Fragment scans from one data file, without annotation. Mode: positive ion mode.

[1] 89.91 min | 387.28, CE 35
386.99;5 369.20;17 281.00;100 265.02;48 262.88;54 245.02;10 233.01;16 223.09;7 214.75;5 203.05;6 145.02;16 136.92;10 126.94;35 118.89;34

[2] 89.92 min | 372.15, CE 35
371.81;89 365.96;25 362.92;100 356.25;28 355.12;48 354.25;67 353.58;22 348.77;29 345.94;26 329.30;41 328.31;26 314.85;34 298.26;29 283.83;22

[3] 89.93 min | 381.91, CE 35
382.14;28 369.37;20 364.06;49 363.13;35 336.96;15 336.01;13 326.00;13 323.36;16 309.20;12 308.26;41 307.49;100 293.24;12 267.72;17 233.45;26

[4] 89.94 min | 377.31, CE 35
374.57;36 367.64;40 366.42;33 365.45;32 360.30;36 359.17;63 334.02;62 332.89;70 323.36;31 317.21;100 289.69;33 257.16;30 229.06;78 142.86;34

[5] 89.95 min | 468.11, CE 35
468.14;21 451.99;7 450.26;10 449.49;28 424.99;8 409.31;10 408.23;44 379.15;13 378.07;18 324.14;9 320.13;100 302.02;12 296.34;7 242.03;12

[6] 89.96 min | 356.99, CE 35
356.65;100 347.84;30 339.09;63 333.80;42 331.07;24 315.05;37 313.14;60 301.17;24 296.99;33 286.83;59 285.91;54 284.83;41 283.17;23 230.07;21

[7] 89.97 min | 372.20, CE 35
371.90;45 365.68;36 362.77;83 360.50;44 356.06;36 355.21;67 354.06;100 338.15;36 328.96;31 328.02;34 313.45;33 309.01;29 308.16;32 297.82;74

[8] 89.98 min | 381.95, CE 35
381.94;7 373.12;19 364.56;7 363.52;23 354.97;9 340.03;6 339.04;7 333.13;6 326.45;7 319.24;11 310.67;7 307.70;100 233.88;28 119.02;6

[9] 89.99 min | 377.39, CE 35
368.03;10 363.41;18 360.29;15 359.09;11 350.74;12 336.76;16 333.60;11 332.74;31 317.25;100 305.00;18 300.99;11 267.60;11 228.96;98 142.96;12

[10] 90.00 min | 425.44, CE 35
416.73;4 408.19;6 407.17;61 399.49;3 381.97;5 381.24;5 365.17;5 350.93;3 350.32;3 334.93;4 290.03;5 289.14;100 271.04;8 249.10;5

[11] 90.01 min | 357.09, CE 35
348.20;58 339.07;98 333.96;34 331.29;44 328.87;37 315.65;47 314.13;61 313.19;92 300.76;74 286.96;100 285.98;53 285.03;63 283.04;43 269.01;47

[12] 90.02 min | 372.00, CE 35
372.02;57 363.10;78 361.85;54 357.33;98 353.91;84 348.75;51 329.87;46 328.11;62 327.27;49 311.48;45 307.96;51 297.75;100 283.73;55 185.85;46

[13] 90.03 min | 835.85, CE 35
822.94;53 821.35;16 818.38;31 771.65;16 766.65;13 765.61;100 759.71;47 758.57;27 711.04;22 701.24;14 662.53;18 658.25;13 653.98;12 601.51;23

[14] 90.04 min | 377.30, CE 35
359.06;41 353.40;25 350.69;31 349.47;34 333.97;54 332.89;100 317.25;76 306.24;21 305.43;23 302.77;53 301.06;22 287.13;25 249.89;22 229.03;54

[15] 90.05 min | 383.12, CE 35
382.88;53 372.39;12 365.17;37 364.31;14 341.03;12 339.03;17 327.19;16 322.71;14 309.20;100 307.94;21 264.91;12 234.89;30 229.10;16 118.94;40

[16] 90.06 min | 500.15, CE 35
499.96;6 490.88;3 481.53;10 440.04;9 438.98;4 372.92;100 364.28;3 346.56;3

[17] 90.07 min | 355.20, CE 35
352.38;7 344.85;11 339.06;11 336.93;7 328.87;10 327.75;7 326.98;8 310.95;7 284.98;100 280.82;7 266.95;19 227.91;12 219.14;5 206.98;9

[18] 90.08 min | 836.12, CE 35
822.56;100 817.32;57 771.18;59 766.18;28 765.53;78 759.96;47 758.71;60 712.60;33 662.61;30 658.40;45 627.55;35 601.36;33 590.56;28 380.41;31

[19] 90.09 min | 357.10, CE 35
356.97;58 347.81;39 339.12;49 334.81;21 329.86;21 328.77;23 316.93;22 314.07;37 313.07;54 301.06;26 286.97;100 283.04;21 269.04;23 230.30;28

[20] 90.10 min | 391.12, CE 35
383.71;14 372.83;21 363.59;24 348.18;30 347.21;31 335.15;100 334.47;15 333.32;20 319.87;14 319.01;16 317.90;17 316.74;44 242.72;14 230.90;49

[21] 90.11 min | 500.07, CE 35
490.66;4 482.31;7 481.25;10 440.20;11 439.25;7 410.97;4 408.07;3 380.06;3 372.98;100

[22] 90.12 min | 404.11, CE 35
394.95;29 388.16;29 387.19;66 386.32;48 385.22;100 383.71;16 347.39;13 344.23;19 343.44;28 329.92;16 328.84;18 288.29;19 284.07;13 260.96;15

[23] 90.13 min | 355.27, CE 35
354.92;23 350.16;9 345.86;6 337.03;12 331.93;5 326.57;10 314.09;6 310.97;11 309.99;6 298.87;6 284.90;100 280.97;6 267.12;39 219.14;6

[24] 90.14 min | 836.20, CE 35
823.18;41 822.40;48 821.39;29 818.57;60 776.29;32 766.87;36 766.20;79 765.48;100 759.73;19 758.65;78 753.84;25 714.64;59 662.30;30 380.04;23

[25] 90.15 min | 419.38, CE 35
412.56;23 410.39;38 402.46;40 401.19;100 391.18;23 376.83;24 374.35;56 363.06;27 360.79;30 359.19;23 353.57;23 347.92;27 347.01;34 345.16;31

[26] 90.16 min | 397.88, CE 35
397.96;28 391.68;27 389.21;25 380.31;35 379.33;100 374.83;16 369.80;17 338.11;32 327.81;17 326.07;24 324.34;31 323.56;30 317.26;24 311.79;19

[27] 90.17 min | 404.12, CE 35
387.13;100 386.37;33 385.20;32 380.62;6 360.40;7 344.36;9 343.48;8 341.92;5 329.92;11 329.08;7 288.24;5 277.98;8 276.04;7 267.13;9

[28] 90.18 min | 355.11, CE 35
354.85;30 345.87;8 344.88;15 337.17;17 336.46;14 331.94;11 328.74;10 313.98;9 311.09;15 298.94;7 290.72;9 284.93;100 268.98;11 267.02;24

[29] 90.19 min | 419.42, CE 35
419.31;33 410.44;60 402.28;64 401.20;100 395.79;26 374.69;27 362.83;21 360.94;21 349.22;28 346.32;22 345.42;36 344.76;28 340.45;29 331.24;33

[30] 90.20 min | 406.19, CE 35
405.80;3 397.19;9 396.54;22 389.11;21 388.16;100 385.17;5 365.21;5 345.85;26 332.29;23 331.55;40 322.88;12 286.08;4 271.44;3 249.21;4
